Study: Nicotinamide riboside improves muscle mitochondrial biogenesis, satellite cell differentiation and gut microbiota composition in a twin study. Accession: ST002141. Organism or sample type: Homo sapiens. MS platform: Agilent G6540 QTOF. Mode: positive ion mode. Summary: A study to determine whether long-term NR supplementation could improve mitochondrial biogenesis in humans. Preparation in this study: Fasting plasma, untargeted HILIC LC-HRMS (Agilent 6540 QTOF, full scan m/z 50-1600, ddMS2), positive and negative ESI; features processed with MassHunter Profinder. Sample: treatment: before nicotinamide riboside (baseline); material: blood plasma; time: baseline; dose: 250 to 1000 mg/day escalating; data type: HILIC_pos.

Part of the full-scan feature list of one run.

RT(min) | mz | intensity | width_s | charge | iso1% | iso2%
2.69 | 469.393 | 8.2e2 | 21 | - | - | -
2.69 | 601.470 | 5.5e2 | 30 | - | - | -
2.69 | 391.284 | 5.1e2 | 17 | - | - | -
2.69 | 234.098 | 4.1e2 | 6 | - | - | -
2.70 | 615.487 | 5.9e2 | 34 | - | - | -
2.70 | 181.170 | 4.7e2 | 7 | - | - | -
2.70 | 406.201 | 4.2e2 | 5 | - | - | -
2.70 | 222.113 | 4.2e2 | 7 | - | - | -
2.71 | 289.292 | 6.5e2 | 10 | - | - | -
2.71 | 365.342 | 4.8e2 | 4 | - | - | -
2.71 | 145.076 | 4.3e2 | 5 | - | - | -
2.72 | 382.381 | 7.1e2 | 11 | - | - | -
2.72 | 283.176 | 6.8e2 | 6 | - | - | -
2.72 | 111.091 | 4.0e2 | 3 | - | - | -
2.73 | 682.357 | 8.8e2 | 7 | 1 | 41 | -
2.73 | 660.376 | 7.2e2 | 4 | 1 | 56 | -
2.73 | 266.173 | 4.2e2 | 23 | - | - | -
2.74 | 336.316 | 1.0e3 | 23 | - | - | -
2.74 | 250.177 | 5.2e2 | 5 | - | - | -
2.74 | 156.113 | 4.0e2 | 5 | - | - | -
2.74 | 746.563 | 3.9e2 | 15 | - | - | -
2.75 | 429.339 | 5.6e2 | 7 | - | - | -
2.75 | 354.342 | 4.6e2 | 8 | - | - | -
2.75 | 133.075 | 4.4e2 | 4 | - | - | -
2.75 | 665.460 | 4.3e2 | 9 | - | - | -
2.76 | 145.985 | 7.7e2 | 37 | - | - | -
2.76 | 193.143 | 5.4e2 | 11 | - | - | -
2.76 | 440.382 | 4.6e2 | 7 | - | - | -
2.77 | 276.196 | 9.5e2 | 34 | - | - | -
2.77 | 672.524 | 5.7e2 | 7 | - | - | -
2.77 | 192.102 | 4.9e2 | 5 | - | - | -
2.77 | 157.169 | 4.7e2 | 9 | - | - | -
2.77 | 172.098 | 3.9e2 | 12 | - | - | -
2.78 | 274.017 | 6.0e2 | 10 | - | - | -
2.78 | 213.196 | 5.9e2 | 29 | - | - | -
2.78 | 272.228 | 4.8e2 | 7 | - | - | -
2.79 | 351.042 | 7.7e2 | 5 | - | - | -
2.79 | 933.537 | 4.8e2 | 4 | - | - | -
2.79 | 364.195 | 4.7e2 | 3 | - | - | -
2.79 | 224.131 | 4.1e2 | 7 | - | - | -
2.80 | 357.049 | 7.8e2 | 4 | - | - | -
2.80 | 318.191 | 6.9e2 | 4 | - | - | -
2.80 | 651.533 | 5.9e2 | 5 | 1 | 55 | -
2.80 | 158.067 | 5.4e2 | 7 | - | - | -
2.80 | 319.287 | 4.9e2 | 6 | - | - | -
2.80 | 225.069 | 4.3e2 | 3 | - | - | -
2.81 | 212.143 | 1.1e3 | 23 | - | - | -
2.81 | 344.128 | 5.8e2 | 4 | - | - | -
2.81 | 320.149 | 4.9e2 | 6 | - | - | -
2.81 | 364.304 | 4.1e2 | 6 | - | - | -
2.82 | 628.532 | 1.3e3 | 6 | - | - | -
2.82 | 309.297 | 6.4e2 | 13 | - | - | -
2.82 | 272.233 | 5.9e2 | 11 | - | - | -
2.82 | 155.117 | 5.4e2 | 7 | - | - | -
2.82 | 251.184 | 5.2e2 | 10 | - | - | -
2.83 | 909.545 | 1.4e3 | 6 | 1 | 58 | 22
2.83 | 227.175 | 1.3e3 | 34 | - | - | -
2.83 | 243.288 | 1.0e3 | 10 | - | - | -
2.83 | 332.149 | 9.4e2 | 4 | - | - | -
2.83 | 136.050 | 7.3e2 | 12 | - | - | -
2.83 | 114.091 | 5.1e2 | 5 | - | - | -
2.83 | 484.405 | 4.1e2 | 4 | - | - | -
2.83 | 931.531 | 4.0e2 | 6 | - | - | -
2.84 | 263.110 | 1.7e3 | 4 | - | - | -
2.84 | 226.179 | 8.9e2 | 10 | - | - | -
2.84 | 498.401 | 4.9e2 | 13 | - | - | -
2.84 | 112.112 | 4.9e2 | 5 | - | - | -
2.84 | 887.566 | 4.3e2 | 5 | - | - | -
2.85 | 395.355 | 1.4e3 | 18 | - | - | -
2.85 | 114.055 | 1.1e3 | 7 | - | - | -
2.85 | 378.324 | 7.6e2 | 14 | - | - | -
2.85 | 213.143 | 4.3e2 | 7 | - | - | -
2.86 | 226.159 | 1.3e3 | 23 | - | - | -
2.86 | 139.050 | 5.6e2 | 10 | - | - | -
2.86 | 319.283 | 5.5e2 | 21 | - | - | -
2.86 | 145.098 | 4.2e2 | 6 | - | - | -
2.86 | 907.528 | 4.0e2 | 9 | - | - | -
2.87 | 663.454 | 2.0e3 | 82 | - | - | -
2.87 | 117.139 | 4.9e2 | 7 | - | - | -
2.88 | 298.047 | 4.8e2 | 3 | - | - | -
2.88 | 454.378 | 4.6e2 | 5 | - | - | -
2.88 | 406.330 | 4.4e2 | 5 | - | - | -
2.88 | 710.208 | 4.3e2 | 34 | - | - | -
2.88 | 214.181 | 4.2e2 | 27 | - | - | -
2.88 | 732.548 | 4.0e2 | 6 | - | - | -
2.89 | 180.101 | 5.3e2 | 5 | - | - | -
2.89 | 111.092 | 5.3e2 | 4 | - | - | -
2.89 | 905.514 | 3.8e2 | 5 | - | - | -
2.90 | 391.343 | 7.3e2 | 26 | - | - | -
2.90 | 565.565 | 5.6e2 | 26 | - | - | -
2.90 | 162.126 | 4.8e2 | 16 | - | - | -
2.90 | 142.097 | 4.6e2 | 11 | - | - | -
2.91 | 439.384 | 1.2e3 | 5 | - | - | -
2.91 | 166.086 | 5.6e2 | 9 | - | - | -
2.92 | 239.148 | 8.9e2 | 35 | - | - | -
2.92 | 381.342 | 8.3e2 | 13 | - | - | -
2.92 | 623.504 | 7.7e2 | 7 | - | - | -
2.92 | 363.310 | 7.5e2 | 21 | - | - | -
2.92 | 365.343 | 5.9e2 | 8 | - | - | -
2.92 | 76.076 | 5.8e2 | 7 | - | - | -
